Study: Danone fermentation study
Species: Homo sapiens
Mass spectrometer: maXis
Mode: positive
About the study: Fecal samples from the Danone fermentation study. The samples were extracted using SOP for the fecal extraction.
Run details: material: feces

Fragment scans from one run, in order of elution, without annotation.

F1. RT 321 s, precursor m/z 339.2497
337.1040 100%; 339.2500 13%

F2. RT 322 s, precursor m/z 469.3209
137.0578 24%; 172.1423 37%; 255.2090 28%; 263.0775 24%; 298.2358 29%; 337.1087 25%; 353.2370 24%; 388.3052 44%; 397.3318 22%; 415.2799 46%; 433.2971 30%; 451.3030 95%; 452.3051 22%; 467.2617 100%

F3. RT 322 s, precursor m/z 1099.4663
167.0828 14%; 338.1100 8%; 339.2132 7%; 358.2299 9%; 389.1439 7%; 417.2425 10%; 564.4161 11%; 619.2983 7%; 740.3315 12%; 815.0812 9%; 859.3640 11%; 979.4202 10%; 1039.4270 10%; 1099.4530 100%

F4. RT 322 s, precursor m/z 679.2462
314.1713 3%; 337.1047 54%; 338.1036 10%; 365.1353 100%; 365.2342 5%; 366.0841 3%; 366.1380 12%; 367.1426 5%; 367.2081 6%; 367.2453 5%; 409.2397 4%; 455.2260 3%; 677.3445 4%; 677.4512 11%

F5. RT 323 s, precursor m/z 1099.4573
187.1477 7%; 208.1165 10%; 221.1330 6%; 417.2325 11%; 537.2886 8%; 739.3240 8%; 799.3569 7%; 859.3647 8%; 920.4050 7%; 979.4010 7%; 1039.4351 10%; 1041.4703 7%; 1078.3499 7%; 1099.4617 100%

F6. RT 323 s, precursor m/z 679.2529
204.9355 3%; 227.1238 3%; 337.1057 71%; 338.1074 15%; 365.0990 5%; 365.1377 100%; 366.1390 21%; 368.1422 3%; 394.1703 3%; 406.1750 3%; 411.2226 3%; 424.1448 3%; 429.2669 3%; 677.4410 10%

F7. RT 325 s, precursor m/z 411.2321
101.0703 6%; 149.0526 8%; 149.1356 9%; 161.1316 6%; 192.8994 5%; 195.1119 6%; 247.0807 6%; 283.1469 7%; 305.2510 6%; 353.1214 11%; 365.3227 6%; 392.2412 7%; 409.2474 11%; 411.2362 100%

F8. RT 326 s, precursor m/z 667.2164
233.0788 5%; 337.1039 100%; 337.2346 13%; 338.1075 20%; 338.2357 3%; 339.1086 3%; 339.2533 2%; 353.0987 7%; 664.3404 4%

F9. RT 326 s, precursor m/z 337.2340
335.2200 3%; 337.2346 100%

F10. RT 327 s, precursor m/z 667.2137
233.0755 5%; 337.1034 100%; 337.2348 12%; 338.1087 13%; 338.2363 3%; 339.2484 19%; 353.0995 13%; 354.1045 2%; 355.2184 6%; 371.2143 4%; 373.2238 13%; 391.2333 6%; 665.3363 3%; 665.3784 3%

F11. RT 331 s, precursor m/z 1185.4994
171.1127 8%; 257.1272 9%; 275.1952 6%; 359.2321 5%; 563.2961 8%; 705.3254 6%; 885.3949 6%; 1005.3780 6%; 1005.4399 6%; 1066.4299 7%; 1125.4624 12%; 1136.3365 6%; 1183.6113 7%; 1185.4972 100%

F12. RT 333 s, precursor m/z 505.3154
99.0235 6%; 163.0737 7%; 164.9362 7%; 218.1993 6%; 280.2334 7%; 315.9778 6%; 319.2485 6%; 370.3430 6%; 393.1725 6%; 486.2393 6%; 489.3161 6%; 503.2906 16%; 503.3625 21%; 505.3142 100%

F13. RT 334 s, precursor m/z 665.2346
137.0663 4%; 147.1063 3%; 177.0486 3%; 291.1653 3%; 337.1042 34%; 338.1079 7%; 351.0286 5%; 351.1198 100%; 352.1263 21%; 357.1450 5%; 369.2064 4%; 662.3845 3%; 663.3297 4%; 663.4014 3%

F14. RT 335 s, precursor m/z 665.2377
335.1257 3%; 337.1047 89%; 337.2365 3%; 338.1084 16%; 338.2510 2%; 340.1219 4%; 351.0782 3%; 351.1193 100%; 352.1234 33%; 353.1314 4%; 357.1501 2%; 662.8555 2%; 663.3698 2%; 663.4368 7%

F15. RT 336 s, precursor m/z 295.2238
95.0782 9%; 97.1033 9%; 120.0888 10%; 139.1709 10%; 141.1345 13%; 169.1009 9%; 189.1515 10%; 189.1682 10%; 197.1547 9%; 270.9191 10%; 271.1057 9%; 279.2313 15%; 293.2154 26%; 295.2223 100%

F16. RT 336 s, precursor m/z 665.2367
288.2003 3%; 324.8039 3%; 331.1832 3%; 337.0325 6%; 337.1034 78%; 338.1040 12%; 351.1197 100%; 352.1234 30%; 353.1258 5%; 357.1201 3%; 365.1282 4%; 641.3786 3%; 662.4134 4%; 663.4354 13%

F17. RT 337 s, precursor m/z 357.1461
149.1364 12%; 161.0618 12%; 164.0776 11%; 165.1264 11%; 237.2126 12%; 263.0781 11%; 293.2447 11%; 309.0949 13%; 322.2380 20%; 322.2705 12%; 355.1736 28%; 355.2443 20%; 355.2797 28%; 357.1475 100%

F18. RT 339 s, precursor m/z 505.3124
102.0683 8%; 105.0289 8%; 245.1346 8%; 267.1553 9%; 279.2295 9%; 350.0191 8%; 447.9991 8%; 467.2497 8%; 502.2965 9%; 502.3342 10%; 503.2055 9%; 503.2986 28%; 503.3548 46%; 505.3083 100%

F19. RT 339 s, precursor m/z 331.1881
96.0138 7%; 105.0359 7%; 119.0520 10%; 128.0534 10%; 149.0590 100%; 150.0568 6%; 151.0941 7%; 285.1438 8%; 296.2191 7%; 310.9803 7%; 313.2728 6%; 329.1583 9%; 329.2197 6%; 331.1837 75%

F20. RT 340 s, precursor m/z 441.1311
107.9685 10%; 129.0862 11%; 155.1193 11%; 163.0302 11%; 163.1066 10%; 180.1068 10%; 215.0814 10%; 281.2093 10%; 284.2226 10%; 341.2017 12%; 425.3423 10%; 439.2657 22%; 439.3145 11%; 441.1281 100%

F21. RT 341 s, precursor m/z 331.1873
105.0309 8%; 119.0863 6%; 120.9849 4%; 133.1073 5%; 149.0600 83%; 149.9514 5%; 163.0766 5%; 167.0818 6%; 182.0564 5%; 213.9836 4%; 277.2171 7%; 289.1566 11%; 296.2285 8%; 331.1849 100%

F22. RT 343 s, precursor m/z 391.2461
119.0522 7%; 190.0341 6%; 201.1431 7%; 218.9819 6%; 247.1178 6%; 252.1270 8%; 263.2543 10%; 331.1602 8%; 331.2254 11%; 347.1228 7%; 357.1638 6%; 387.1574 7%; 389.1737 6%; 391.2443 100%

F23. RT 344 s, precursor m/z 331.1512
105.0348 13%; 133.0817 9%; 149.0186 10%; 149.0607 100%; 182.0911 7%; 189.1128 8%; 217.1020 8%; 226.1662 8%; 245.1873 7%; 251.0870 10%; 281.1874 7%; 293.2599 11%; 311.2557 6%; 329.1740 6%

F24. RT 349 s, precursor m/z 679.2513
337.1046 100%; 338.1080 18%; 365.1365 52%; 366.1398 12%; 367.1405 2%

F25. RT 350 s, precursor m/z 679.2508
337.0461 2%; 337.1038 100%; 338.1074 20%; 365.1351 57%; 366.1395 16%; 367.1437 3%; 676.4131 4%

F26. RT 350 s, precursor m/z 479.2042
157.0970 7%; 179.0558 8%; 276.1204 7%; 339.2906 15%; 340.1918 8%; 340.2928 8%; 353.3231 8%; 382.2715 7%; 413.3047 7%; 425.3488 9%; 447.1269 7%; 463.3097 6%; 477.2862 17%; 479.2059 100%

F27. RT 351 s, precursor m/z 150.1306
105.0342 6%; 120.0810 2%; 122.0941 2%; 134.0992 1%; 135.1030 11%; 136.1065 1%; 148.1096 2%; 150.1272 100%

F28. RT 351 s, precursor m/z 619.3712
157.1030 8%; 179.0054 8%; 189.1264 7%; 277.1878 8%; 278.1853 9%; 314.2824 8%; 338.1048 8%; 365.1319 18%; 417.3214 9%; 595.8736 9%; 599.4020 11%; 615.8967 8%; 617.3717 14%; 619.3671 100%

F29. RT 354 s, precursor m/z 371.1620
79.0570 10%; 109.0963 7%; 147.1154 7%; 147.8471 13%; 171.0984 6%; 181.0441 6%; 183.1363 7%; 201.1223 6%; 223.1304 6%; 249.1051 8%; 324.3285 6%; 335.2839 7%; 369.2233 7%; 371.1651 100%

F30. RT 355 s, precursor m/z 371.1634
149.0973 4%; 171.1341 4%; 179.1407 5%; 203.0664 4%; 211.1777 5%; 265.1181 4%; 280.1748 4%; 313.3162 8%; 324.7178 5%; 335.1409 6%; 336.3313 8%; 368.4190 4%; 369.2135 6%; 371.1612 100%

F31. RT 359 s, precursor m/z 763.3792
146.9787 4%; 221.0549 4%; 321.1429 11%; 365.1351 18%; 366.1394 5%; 421.1618 3%; 421.2321 100%; 422.2347 18%; 423.1003 2%; 423.2369 6%

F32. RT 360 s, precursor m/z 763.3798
221.0582 3%; 222.0598 2%; 291.1957 2%; 321.1413 10%; 365.1367 25%; 366.1399 10%; 399.1096 2%; 419.1787 2%; 421.2324 100%; 422.2337 25%; 423.1007 3%; 423.2372 5%; 761.4748 2%; 761.5125 3%

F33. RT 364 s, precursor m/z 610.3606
85.1024 4%; 89.0608 16%; 102.0680 7%; 133.0866 11%; 166.0891 5%; 177.1102 10%; 247.2082 6%; 291.2255 4%; 407.2029 5%; 602.6934 6%; 608.0267 4%; 608.3741 23%; 608.7106 17%; 610.3605 100%

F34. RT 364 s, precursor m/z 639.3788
89.0575 6%; 133.0897 7%; 177.1161 9%; 247.2028 6%; 337.2082 13%; 338.2026 7%; 339.1862 7%; 343.2232 38%; 355.2183 10%; 632.3781 6%; 637.3672 7%; 637.3945 6%; 637.7143 19%; 639.3771 100%

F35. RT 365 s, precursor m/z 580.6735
89.0587 11%; 133.0855 7%; 144.0775 5%; 166.0897 5%; 177.1124 5%; 188.1046 5%; 210.1147 6%; 232.1274 5%; 291.2321 5%; 311.2010 4%; 574.0159 4%; 578.3593 6%; 579.0193 12%; 580.6748 100%

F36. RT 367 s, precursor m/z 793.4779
89.0584 4%; 131.0701 2%; 133.0859 2%; 177.1113 4%; 247.2055 2%; 287.1454 2%; 331.1758 2%; 407.1929 1%; 551.3035 2%; 782.4824 2%; 782.9893 2%; 790.9988 33%; 791.4984 29%; 793.4749 100%

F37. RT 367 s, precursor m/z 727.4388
89.0593 5%; 133.0845 5%; 147.0786 1%; 177.1097 2%; 221.1387 2%; 247.2037 1%; 291.2339 2%; 407.2035 2%; 716.4489 2%; 716.9421 3%; 723.4862 1%; 724.9608 30%; 725.4615 24%; 727.4364 100%

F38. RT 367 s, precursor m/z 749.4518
89.0600 4%; 133.0852 4%; 177.1114 3%; 221.1344 2%; 247.2047 4%; 265.1662 2%; 291.2329 3%; 371.1665 2%; 407.2035 2%; 451.2338 2%; 706.9085 2%; 746.9750 27%; 747.4747 20%; 749.4520 100%

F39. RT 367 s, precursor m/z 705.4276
89.0594 6%; 121.0632 2%; 133.0858 5%; 177.1109 4%; 221.1406 2%; 247.2049 2%; 291.2331 2%; 365.1352 10%; 407.2041 2%; 694.4285 2%; 694.9391 3%; 702.9468 22%; 703.4490 18%; 705.4241 100%

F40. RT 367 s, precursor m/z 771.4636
85.1005 2%; 133.0851 12%; 166.0912 2%; 177.1096 3%; 247.2072 3%; 265.1683 2%; 407.2063 2%; 451.2326 2%; 760.4734 2%; 760.9813 3%; 768.5137 2%; 768.9838 31%; 769.4868 19%; 771.4649 100%

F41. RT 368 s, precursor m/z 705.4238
89.0591 2%; 133.0858 5%; 144.0781 1%; 177.1117 3%; 221.1398 2%; 247.2058 3%; 291.2306 2%; 365.1350 4%; 495.2586 2%; 694.4318 4%; 694.9357 3%; 702.9462 27%; 703.4481 21%; 705.4233 100%

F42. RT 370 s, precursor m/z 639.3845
85.1005 1%; 89.0610 4%; 121.0643 2%; 133.0856 6%; 177.1116 4%; 199.1281 1%; 221.1388 3%; 628.3945 3%; 628.8946 3%; 629.3961 1%; 636.3730 1%; 636.9061 22%; 637.4092 15%; 639.3836 100%

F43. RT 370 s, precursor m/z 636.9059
89.0592 26%; 133.0843 30%; 177.1113 27%; 221.1378 19%; 247.2061 16%; 291.2339 12%; 292.2331 11%; 407.2047 10%; 628.3946 21%; 628.9034 15%; 633.4113 24%; 634.4272 24%; 634.9256 14%; 636.9110 100%

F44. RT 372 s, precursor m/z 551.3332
89.0584 5%; 133.0847 4%; 165.0922 3%; 177.1107 4%; 232.1300 2%; 291.2285 2%; 477.2687 3%; 540.3393 4%; 540.8525 2%; 548.3389 3%; 548.8516 5%; 549.3577 4%; 549.8320 2%; 551.3310 100%

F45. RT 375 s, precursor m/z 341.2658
105.0330 4%; 123.0505 1%; 133.0879 1%; 147.0632 1%; 163.0763 11%; 231.2137 1%; 296.1420 1%; 321.1927 1%; 330.9194 1%; 337.1966 1%; 339.1136 2%; 339.1752 1%; 339.2446 1%; 341.2665 100%

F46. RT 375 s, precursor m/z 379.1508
80.9464 6%; 85.0843 4%; 133.0819 6%; 193.0827 4%; 195.1221 9%; 242.0493 4%; 315.3116 5%; 319.2235 15%; 332.1366 4%; 341.2061 9%; 361.2798 5%; 363.3065 4%; 377.2764 5%; 379.1519 100%

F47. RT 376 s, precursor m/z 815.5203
89.0608 2%; 166.0918 2%; 171.0626 2%; 219.1210 2%; 287.1442 2%; 341.1994 2%; 463.2516 2%; 570.6547 2%; 635.2260 2%; 729.3940 3%; 778.9747 2%; 811.5563 4%; 812.5530 4%; 815.5129 100%

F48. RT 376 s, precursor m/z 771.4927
133.0865 4%; 214.1145 3%; 268.2153 2%; 319.2273 2%; 473.3189 2%; 475.2935 5%; 635.4148 2%; 685.3798 4%; 735.4474 2%; 767.5359 3%; 768.5306 2%; 769.3682 3%; 769.4855 5%; 771.4838 100%

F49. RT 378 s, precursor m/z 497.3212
85.1030 4%; 89.0606 10%; 99.1177 3%; 113.1272 3%; 133.0853 10%; 166.0923 4%; 395.7333 3%; 477.2927 4%; 486.8374 3%; 494.8506 5%; 495.2590 4%; 495.3243 8%; 495.3926 5%; 497.3192 100%

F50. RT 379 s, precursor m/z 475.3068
85.1005 5%; 89.0602 3%; 99.1174 2%; 133.0847 6%; 155.0980 3%; 177.1066 2%; 188.1151 2%; 241.2175 2%; 373.2166 3%; 411.3222 2%; 464.3145 2%; 472.8206 2%; 473.3441 100%; 475.3077 99%

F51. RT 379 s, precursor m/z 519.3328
85.1022 4%; 89.0601 5%; 133.0862 3%; 177.1104 5%; 232.1278 3%; 276.1520 2%; 417.2409 2%; 508.3452 3%; 508.8429 3%; 509.3495 2%; 516.3281 4%; 516.8528 3%; 517.3704 67%; 519.3344 100%

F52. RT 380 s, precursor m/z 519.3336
89.0602 4%; 113.1316 2%; 133.0867 8%; 177.1137 4%; 188.1079 2%; 210.1141 3%; 221.1375 2%; 417.2367 2%; 417.7436 2%; 508.3403 4%; 508.8452 2%; 516.8599 4%; 517.3693 53%; 519.3328 100%

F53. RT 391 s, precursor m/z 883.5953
89.0593 1%; 133.0811 1%; 879.6410 3%; 880.6511 2%; 881.5829 1%; 883.5966 100%

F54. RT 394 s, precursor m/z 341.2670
89.0584 2%; 105.0328 2%; 163.0761 14%; 164.0820 1%; 173.0824 1%; 189.1089 1%; 217.1074 2%; 265.2530 1%; 269.9469 1%; 293.9608 1%; 339.1004 3%; 339.2541 3%; 339.2834 1%; 341.2674 100%

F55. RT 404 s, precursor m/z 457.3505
89.0560 1%; 166.0953 1%; 188.1044 2%; 215.1429 1%; 229.1618 1%; 230.7391 1%; 247.1757 1%; 399.3094 1%; 413.3242 1%; 433.2254 1%; 437.3748 2%; 454.7978 2%; 455.3539 6%; 457.3491 100%

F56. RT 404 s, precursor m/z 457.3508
155.1039 1%; 189.1673 2%; 191.1826 1%; 207.1763 3%; 229.1576 3%; 233.1546 3%; 248.1758 1%; 399.3015 1%; 437.3474 3%; 454.3087 3%; 454.7920 1%; 455.3082 3%; 455.3483 10%; 457.3484 100%

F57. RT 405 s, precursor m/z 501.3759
90.9759 1%; 117.0915 3%; 127.1457 2%; 133.0875 1%; 146.1109 1%; 170.0473 1%; 230.0852 1%; 395.2180 1%; 435.3316 1%; 438.8139 1%; 443.3396 3%; 477.2112 1%; 499.3504 1%; 501.3733 100%

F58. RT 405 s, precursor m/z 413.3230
83.0828 1%; 89.0619 1%; 133.0834 1%; 163.1112 1%; 195.1715 1%; 233.0484 1%; 302.0748 1%; 377.2897 1%; 382.0210 1%; 395.3832 1%; 397.3439 2%; 410.7666 1%; 411.2867 2%; 413.3233 100%

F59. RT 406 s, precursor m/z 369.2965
85.0989 2%; 89.0620 1%; 126.0698 1%; 207.0969 2%; 225.1715 2%; 237.1823 1%; 264.2626 2%; 322.8805 1%; 348.2324 1%; 349.2919 1%; 363.7102 1%; 367.2306 2%; 367.2846 2%; 369.2980 100%

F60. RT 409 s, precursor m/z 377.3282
85.0986 11%; 89.0600 67%; 90.0628 4%; 99.1135 5%; 107.0690 8%; 113.1352 4%; 127.1485 5%; 133.0856 44%; 151.0969 6%; 177.1120 9%; 195.1243 100%; 196.1252 13%; 311.2582 5%; 377.3263 67%

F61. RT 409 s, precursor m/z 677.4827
127.1506 1%; 161.0555 1%; 267.1710 1%; 301.1723 1%; 337.0984 3%; 355.2830 2%; 365.1351 8%; 366.1367 1%; 446.8810 1%; 674.4558 1%; 674.5332 1%; 675.4611 2%; 675.7903 1%; 677.4779 100%

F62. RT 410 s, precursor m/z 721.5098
80.9470 1%; 127.1507 1%; 164.9332 3%; 166.0809 2%; 291.1626 1%; 331.3193 1%; 337.0988 2%; 407.1768 1%; 427.2802 1%; 569.3135 1%; 683.9020 1%; 714.4208 1%; 719.4831 3%; 721.5066 100%

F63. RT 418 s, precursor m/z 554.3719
89.0580 3%; 117.0884 7%; 136.1241 4%; 175.1266 4%; 186.1206 5%; 241.9274 3%; 244.1637 4%; 306.1429 3%; 337.0985 3%; 485.7604 4%; 540.2676 3%; 551.6731 4%; 552.6487 4%; 554.3707 100%

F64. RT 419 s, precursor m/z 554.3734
117.0886 5%; 133.0854 4%; 142.9484 3%; 157.1271 3%; 186.9083 3%; 244.1690 3%; 273.1777 3%; 331.2291 4%; 371.2399 3%; 447.2927 3%; 514.3098 3%; 551.3564 4%; 552.6273 3%; 554.3744 100%

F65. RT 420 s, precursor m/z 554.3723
101.1018 5%; 117.0953 3%; 121.1018 3%; 157.1055 3%; 175.1367 3%; 186.1214 4%; 226.9444 7%; 227.0791 3%; 273.2024 4%; 291.7468 3%; 369.2760 4%; 528.2072 3%; 542.8475 3%; 554.3745 100%

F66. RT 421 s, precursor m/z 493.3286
133.0824 14%; 197.1104 6%; 211.0953 17%; 243.1426 6%; 257.2495 7%; 293.1187 7%; 377.2318 7%; 473.3099 11%; 474.3328 7%; 479.3925 9%; 479.4204 10%; 490.2953 8%; 491.3377 47%; 493.3320 100%

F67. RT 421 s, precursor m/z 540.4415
89.0613 30%; 117.0921 20%; 157.1025 15%; 177.1110 32%; 200.9504 15%; 215.1392 15%; 244.1588 19%; 327.2052 37%; 498.2826 15%; 523.4249 100%; 524.4343 13%; 538.3516 13%; 538.8148 13%; 540.4487 93%

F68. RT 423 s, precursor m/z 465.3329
114.9785 8%; 122.0635 10%; 125.0580 8%; 147.0373 9%; 171.1070 9%; 177.1060 17%; 189.1239 9%; 255.1685 8%; 417.2927 9%; 421.1688 9%; 449.3879 13%; 463.3161 13%; 463.3472 10%; 465.3374 100%

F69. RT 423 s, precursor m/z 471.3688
133.0894 42%; 149.0979 54%; 161.1346 50%; 163.1367 39%; 171.1032 39%; 195.0993 43%; 226.7786 56%; 245.1287 42%; 307.0960 53%; 336.9195 42%; 397.3134 46%; 410.3155 46%; 427.2540 40%; 469.3299 100%

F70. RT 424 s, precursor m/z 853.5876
90.9757 2%; 134.9398 3%; 326.9186 4%; 382.7265 2%; 521.3478 3%; 590.8336 3%; 594.8530 2%; 637.5452 2%; 808.0028 3%; 849.5238 3%; 850.5953 3%; 851.5341 8%; 851.5861 3%; 853.5863 100%

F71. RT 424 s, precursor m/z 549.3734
157.0967 4%; 263.0755 5%; 267.1731 4%; 312.1574 4%; 337.1030 16%; 413.2831 4%; 479.3437 7%; 507.2960 4%; 509.3247 4%; 546.3383 4%; 546.4043 28%; 547.3501 9%; 547.4067 9%; 549.3794 100%

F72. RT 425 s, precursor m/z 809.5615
334.2944 1%; 347.2397 1%; 365.1376 5%; 466.3381 2%; 495.2526 2%; 553.3496 2%; 659.8099 2%; 793.8746 2%; 805.5644 1%; 805.6274 2%; 806.5682 4%; 807.5361 2%; 807.6022 3%; 809.5601 100%

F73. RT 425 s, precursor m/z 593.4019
184.1856 4%; 203.1270 4%; 261.9876 4%; 265.1965 4%; 337.1172 5%; 465.3347 4%; 525.8162 4%; 574.4032 4%; 589.4368 18%; 590.4313 100%; 590.8738 4%; 591.3172 4%; 591.4318 29%; 593.4026 100%

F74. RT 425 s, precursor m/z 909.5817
204.9153 5%; 226.9560 7%; 230.9125 5%; 366.1516 5%; 415.3637 5%; 502.3561 6%; 805.5349 6%; 855.3822 5%; 863.5953 8%; 905.5447 5%; 905.6411 6%; 906.0121 5%; 907.6025 8%; 909.5801 100%

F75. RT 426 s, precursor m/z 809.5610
112.8978 3%; 165.0165 4%; 175.1464 2%; 273.1145 2%; 337.1049 4%; 353.2485 2%; 365.1291 6%; 451.3452 3%; 495.3497 3%; 715.4603 3%; 805.5093 3%; 805.5563 3%; 806.4998 3%; 809.5596 100%

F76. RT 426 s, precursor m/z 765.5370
85.1064 1%; 243.9690 1%; 337.1006 1%; 337.8851 1%; 437.1914 1%; 449.3008 20%; 450.3033 8%; 652.8144 1%; 761.4360 1%; 761.5800 1%; 762.5897 2%; 763.4066 1%; 763.5286 1%; 765.5328 100%

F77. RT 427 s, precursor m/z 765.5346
201.1608 1%; 337.1083 4%; 449.3024 11%; 450.3040 3%; 451.3071 2%; 629.3060 1%; 631.4102 1%; 751.5483 1%; 761.5896 2%; 762.5884 2%; 763.4728 2%; 763.5524 2%; 763.5913 1%; 765.5343 100%

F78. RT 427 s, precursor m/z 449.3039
109.1049 4%; 143.0898 4%; 145.1015 5%; 175.1461 4%; 233.0723 4%; 281.1983 4%; 285.2775 4%; 343.3314 4%; 368.3516 8%; 407.0493 4%; 411.3643 8%; 415.3162 5%; 447.2975 9%; 449.3028 100%

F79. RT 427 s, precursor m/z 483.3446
125.1302 7%; 133.0896 5%; 139.1126 7%; 151.1463 5%; 204.9231 5%; 223.0987 7%; 337.0980 7%; 381.9619 5%; 468.3510 7%; 481.2728 9%; 481.3148 12%; 481.3600 11%; 481.7862 7%; 483.3422 100%

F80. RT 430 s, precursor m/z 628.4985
89.0614 22%; 133.0870 31%; 171.0637 17%; 242.9236 21%; 263.1221 16%; 411.2691 20%; 449.3213 17%; 561.9223 18%; 611.4756 35%; 612.4419 18%; 612.4758 28%; 625.3985 17%; 626.4259 19%; 628.4914 100%

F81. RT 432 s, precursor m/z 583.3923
85.0680 2%; 89.0545 2%; 117.0881 4%; 194.0354 2%; 215.1445 2%; 244.1598 2%; 267.1729 2%; 273.1872 3%; 371.2373 2%; 567.4481 12%; 580.9152 3%; 581.2919 2%; 581.4125 4%; 583.3927 100%

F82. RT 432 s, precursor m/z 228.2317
84.0910 6%; 90.9763 15%; 109.1029 5%; 125.0890 6%; 131.0888 5%; 158.9587 15%; 185.0831 6%; 210.2187 6%; 228.2300 100%

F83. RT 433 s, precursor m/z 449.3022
111.1175 7%; 158.1016 7%; 223.0968 12%; 242.9276 10%; 264.9223 6%; 288.1067 6%; 331.1628 8%; 417.3384 7%; 419.2671 6%; 431.3434 9%; 446.2250 7%; 447.2730 8%; 447.3118 11%; 449.3034 100%

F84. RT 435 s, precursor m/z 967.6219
164.9258 8%; 174.9518 5%; 200.9527 5%; 226.9502 8%; 246.9352 5%; 538.3459 5%; 668.7933 7%; 672.7603 5%; 887.5499 6%; 921.6228 12%; 963.6168 5%; 963.6678 10%; 965.6042 9%; 967.6151 100%

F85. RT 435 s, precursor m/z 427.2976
139.0747 5%; 158.9637 11%; 164.1504 4%; 181.1210 11%; 225.1647 5%; 252.2014 7%; 287.1852 5%; 301.8997 5%; 314.2244 5%; 409.3389 7%; 411.9134 5%; 425.2896 12%; 425.3236 9%; 427.3032 100%

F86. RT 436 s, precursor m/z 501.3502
98.0986 51%; 139.1453 36%; 142.0598 41%; 158.9633 78%; 168.0285 44%; 226.9461 100%; 252.8744 47%; 291.7830 39%; 313.2188 56%; 362.9280 41%; 448.3033 39%; 499.2122 47%; 499.3613 64%; 499.5180 51%

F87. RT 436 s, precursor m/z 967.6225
216.9160 4%; 281.0444 5%; 337.1116 4%; 462.8570 3%; 469.2170 3%; 474.1651 3%; 493.3526 6%; 702.2072 4%; 921.6200 9%; 922.6159 8%; 963.6625 4%; 964.6811 4%; 965.6544 5%; 967.6207 100%

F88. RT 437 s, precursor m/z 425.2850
124.1049 7%; 134.9972 10%; 142.9438 10%; 149.1338 7%; 157.0931 13%; 212.1212 9%; 218.9178 8%; 299.2566 8%; 365.2868 7%; 369.1141 9%; 377.2360 7%; 406.3811 8%; 423.1749 8%; 425.2819 100%

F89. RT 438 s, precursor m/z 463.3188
134.0893 5%; 229.1390 6%; 239.1450 7%; 305.2788 5%; 363.2402 7%; 385.3047 5%; 435.2102 12%; 443.3479 7%; 460.0134 8%; 460.2979 6%; 460.3548 6%; 461.2428 6%; 461.3244 33%; 463.3154 100%

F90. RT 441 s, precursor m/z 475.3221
133.0828 40%; 171.0595 43%; 212.1019 46%; 222.9139 51%; 251.0414 40%; 362.2576 83%; 381.2973 51%; 392.3073 72%; 409.3346 46%; 439.3552 43%; 459.3651 65%; 472.3260 100%; 473.2671 75%; 473.3465 91%

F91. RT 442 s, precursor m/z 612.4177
128.0437 5%; 351.2160 6%; 472.9499 6%; 601.4096 8%; 607.8197 6%; 609.3347 15%; 609.4018 12%; 609.5056 6%; 609.8487 6%; 609.9307 8%; 610.3389 9%; 610.4030 12%; 610.4482 14%; 612.4130 100%
